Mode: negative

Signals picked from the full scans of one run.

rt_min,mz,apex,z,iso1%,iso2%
16.76,867.716,1.3e1,-,-,-
16.77,423.326,7.3e1,-,-,-
16.77,953.788,3.5e1,-,-,-
16.77,1104.862,3.0e1,-,-,-
16.77,1212.904,2.8e1,-,-,-
16.77,1146.848,2.2e1,-,-,-
16.77,806.619,4.7e1,-,-,-
16.77,466.351,4.5e1,-,-,-
16.77,929.705,2.9e1,-,-,-
16.77,760.633,2.3e1,-,-,-
16.77,1144.869,2.2e1,-,-,-
16.78,833.632,1.8e1,-,-,-
16.78,1102.842,1.8e1,-,-,-
16.78,136.898,1.5e1,-,-,-
16.79,845.615,6.3e1,-,-,-
16.79,846.636,3.8e1,-,-,-
16.79,144.925,3.0e1,-,-,-
16.79,641.422,2.5e1,-,-,-
16.79,914.638,2.1e1,-,-,-
16.79,1182.846,1.2e1,-,-,-
16.80,1156.838,3.4e1,-,-,-
16.80,933.683,3.1e1,-,-,-
16.80,885.702,2.8e1,-,-,-
16.80,1165.870,2.5e1,-,-,-
16.80,882.726,1.4e1,-,-,-
16.81,1051.825,3.0e1,-,-,-
16.81,1159.862,2.4e1,-,-,-
16.81,1094.838,2.2e1,-,-,-
16.81,1059.779,2.2e1,-,-,-
16.82,1101.846,2.6e1,-,-,-
16.82,865.673,2.1e1,-,-,-
16.83,1197.902,5.4e1,-,-,-
16.83,1079.808,3.2e1,-,-,-
16.83,977.708,2.4e1,-,-,-
16.83,1075.802,2.3e1,-,-,-
16.83,1087.831,2.2e1,-,-,-
16.83,717.563,1.8e1,-,-,-
16.84,1104.858,5.0e1,-,-,-
16.84,874.683,4.6e1,-,-,-
16.84,759.604,3.9e1,-,-,-
16.84,920.696,3.2e1,-,-,-
16.84,1129.812,3.1e1,-,-,-
16.84,1014.791,2.6e1,-,-,-
16.84,764.595,2.6e1,-,-,-
16.84,1183.816,2.4e1,-,-,-
16.84,1021.802,2.3e1,-,-,-
16.85,655.512,6.3e1,-,-,-
16.85,789.570,6.0e1,-,-,-
16.85,1064.793,5.5e1,-,-,-
16.85,925.238,3.7e1,-,-,-
16.85,930.683,3.6e1,1,90,-
16.85,714.500,3.1e1,-,-,-
16.85,1089.825,2.9e1,-,-,-
16.85,1172.818,2.8e1,-,-,-
16.85,1057.828,2.3e1,-,-,-
16.85,1233.820,2.2e1,-,-,-
16.85,645.518,1.8e1,-,-,-
16.86,479.342,6.1e1,-,-,-
16.86,999.810,5.7e1,-,-,-
16.86,983.786,4.7e1,-,-,-
16.86,987.804,4.3e1,1,45,-
16.86,613.464,4.2e1,-,-,-
16.86,383.198,3.8e1,-,-,-
16.86,1177.854,3.6e1,-,-,-
16.86,1145.853,3.5e1,-,-,-
16.86,1225.930,3.5e1,-,-,-
16.86,924.704,3.4e1,-,-,-
16.86,1175.849,3.1e1,-,-,-
16.86,899.706,3.1e1,-,-,-
16.86,713.188,2.7e1,-,-,-
16.87,1161.858,5.2e1,1,87,-
16.87,1011.799,3.2e1,-,-,-
16.87,1058.818,2.6e1,-,-,-
16.87,861.608,2.2e1,-,-,-
16.88,466.346,6.7e1,-,-,-
16.88,968.796,6.0e1,-,-,-
16.88,923.716,4.3e1,-,-,-
16.88,1077.819,4.1e1,-,-,-
16.88,1173.854,2.6e1,-,-,-
16.88,969.777,2.3e1,-,-,-
16.88,1176.913,2.1e1,-,-,-
16.89,904.696,7.6e1,-,-,-
16.89,1137.861,7.0e1,-,-,-
16.89,1035.777,6.3e1,-,-,-
16.89,789.555,5.6e1,-,-,-
16.89,1123.874,5.3e1,-,-,-
16.89,929.689,4.6e1,-,-,-
16.89,1240.922,4.1e1,-,-,-
16.89,801.615,3.9e1,-,-,-
16.89,1179.874,3.3e1,-,-,-
16.89,1070.796,2.9e1,-,-,-
16.89,885.672,2.9e1,-,-,-
16.89,1059.802,2.6e1,-,-,-
16.89,1001.828,2.4e1,-,-,-
16.89,994.752,2.3e1,-,-,-
16.89,1152.864,2.3e1,-,-,-
16.89,1196.874,6.4e1,-,-,-
16.89,909.731,5.0e1,-,-,-
16.89,997.778,3.6e1,-,-,-
16.89,912.725,3.0e1,-,-,-
